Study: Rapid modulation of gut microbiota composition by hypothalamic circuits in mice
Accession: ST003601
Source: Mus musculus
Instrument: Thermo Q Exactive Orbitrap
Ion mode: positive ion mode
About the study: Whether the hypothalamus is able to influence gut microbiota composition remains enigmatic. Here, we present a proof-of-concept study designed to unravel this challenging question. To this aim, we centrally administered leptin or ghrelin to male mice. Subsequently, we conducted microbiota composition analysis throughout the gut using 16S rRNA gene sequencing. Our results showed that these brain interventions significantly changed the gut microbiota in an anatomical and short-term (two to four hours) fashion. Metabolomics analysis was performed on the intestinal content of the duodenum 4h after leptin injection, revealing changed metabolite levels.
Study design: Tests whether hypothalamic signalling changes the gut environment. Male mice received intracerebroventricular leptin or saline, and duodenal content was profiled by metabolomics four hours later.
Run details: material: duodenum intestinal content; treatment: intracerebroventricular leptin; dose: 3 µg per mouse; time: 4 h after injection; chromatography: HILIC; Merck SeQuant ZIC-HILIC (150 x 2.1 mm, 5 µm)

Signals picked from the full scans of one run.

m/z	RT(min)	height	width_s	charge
344.2275	1.54	4.0e5	20	-
115.0501	1.54	3.3e5	13	-
342.2018	1.54	3.1e5	16	-
416.2049	1.54	3.1e5	20	-
78.0334	1.54	2.7e5	13	-
318.1727	1.54	1.2e5	29	-
95.0571	1.54	7.7e4	39	-
358.2330	1.59	1.2e6	16	1
441.3066	1.59	9.0e5	13	-
443.2860	1.59	8.9e5	23	1
401.2381	1.59	7.4e5	20	-
439.2908	1.59	4.0e5	13	-
260.1676	1.59	3.5e5	26	-
386.2280	1.59	3.3e5	10	-
325.2117	1.59	3.1e5	20	-
425.2754	1.59	1.5e5	29	-
169.0970	1.59	1.3e5	23	-
474.2810	1.59	1.1e5	20	-
189.1232	1.59	1.1e5	42	-
246.1519	1.65	1.4e6	20	1
373.1058	1.65	1.1e6	10	-
344.2175	1.65	8.4e5	16	-
377.2271	1.65	7.5e5	23	-
401.1847	1.65	7.1e5	13	-
356.0791	1.65	7.0e5	10	-
406.2328	1.65	6.3e5	16	-
569.3651	1.65	4.3e5	10	-
388.2535	1.65	4.0e5	16	-
152.1069	1.65	3.9e5	16	-
158.1175	1.65	1.0e5	70	-
340.0844	1.70	1.5e6	13	-
256.1023	1.70	1.5e6	10	-
357.1109	1.70	1.0e6	13	-
187.1076	1.70	1.0e6	13	-
718.5803	1.70	9.6e5	10	-
139.0501	1.70	7.9e5	10	-
404.2273	1.70	5.8e5	10	-
193.1586	1.70	4.2e5	20	-
198.1123	1.70	3.5e5	13	-
229.1544	1.70	3.4e5	13	-
373.2213	1.70	3.3e5	13	-
445.2650	1.70	2.6e5	13	-
227.1751	1.70	2.1e5	13	-
83.0804	1.70	2.0e5	36	-
299.1385	1.70	1.2e5	20	-
232.1366	1.70	1.2e5	26	-
135.1167	1.70	9.5e4	29	-
363.2120	1.75	8.7e5	10	-
417.2157	1.75	4.4e5	29	-
484.3627	1.75	3.9e5	16	-
348.1581	1.75	3.6e5	23	-
484.3117	1.75	2.9e5	13	-
542.3541	1.75	2.8e5	13	-
448.2649	1.75	9.5e4	36	-
503.2527	1.75	8.8e4	23	-
346.1966	1.81	1.2e6	13	-
290.1164	1.81	3.1e5	13	-
432.2799	1.81	2.1e5	29	-
301.1753	1.81	1.4e5	20	-
287.1598	1.81	1.1e5	30	-
293.1492	1.81	9.4e4	23	-
489.2365	1.81	6.9e4	23	-
131.1178	1.81	3.6e4	23	-
244.1540	1.87	1.2e6	13	-
154.0498	1.87	6.6e5	13	-
72.0808	1.87	6.5e5	69	-
245.1492	1.87	5.8e5	13	-
390.2358	1.87	4.3e5	13	-
473.2963	1.87	4.0e5	13	-
184.0967	1.87	3.8e5	16	-
326.2069	1.87	3.5e5	13	-
272.1310	1.87	3.5e5	20	-
356.2172	1.87	3.3e5	13	-
439.2908	1.87	2.8e5	13	-
371.2281	1.87	2.5e5	26	-
586.3595	1.87	2.5e5	13	-
512.3436	1.87	2.3e5	23	1
127.0865	1.87	2.2e5	20	-
390.1687	1.87	2.1e5	30	-
483.3169	1.87	1.9e5	13	-
155.1178	1.87	1.5e5	52	-
446.2374	1.87	1.3e5	13	-
544.3149	1.87	9.3e4	33	-
411.2597	1.87	6.8e4	33	-
131.0814	1.87	6.6e4	46	-
176.1135	1.87	5.8e4	69	-
162.1123	1.87	5.2e4	16	-
124.0869	1.87	5.1e4	46	-
114.0621	1.87	4.8e4	69	-
399.2596	1.92	1.4e6	26	1
291.1546	1.92	1.1e6	10	-
318.1477	1.92	1.0e6	13	-
316.1862	1.92	9.3e5	16	-
208.0636	1.92	7.5e5	20	-
415.2545	1.92	7.5e5	13	1
234.1849	1.92	7.3e5	10	-
277.1215	1.92	6.8e5	16	-
469.3016	1.92	6.8e5	20	-
431.2314	1.92	6.5e5	13	-
358.1965	1.92	6.4e5	13	-
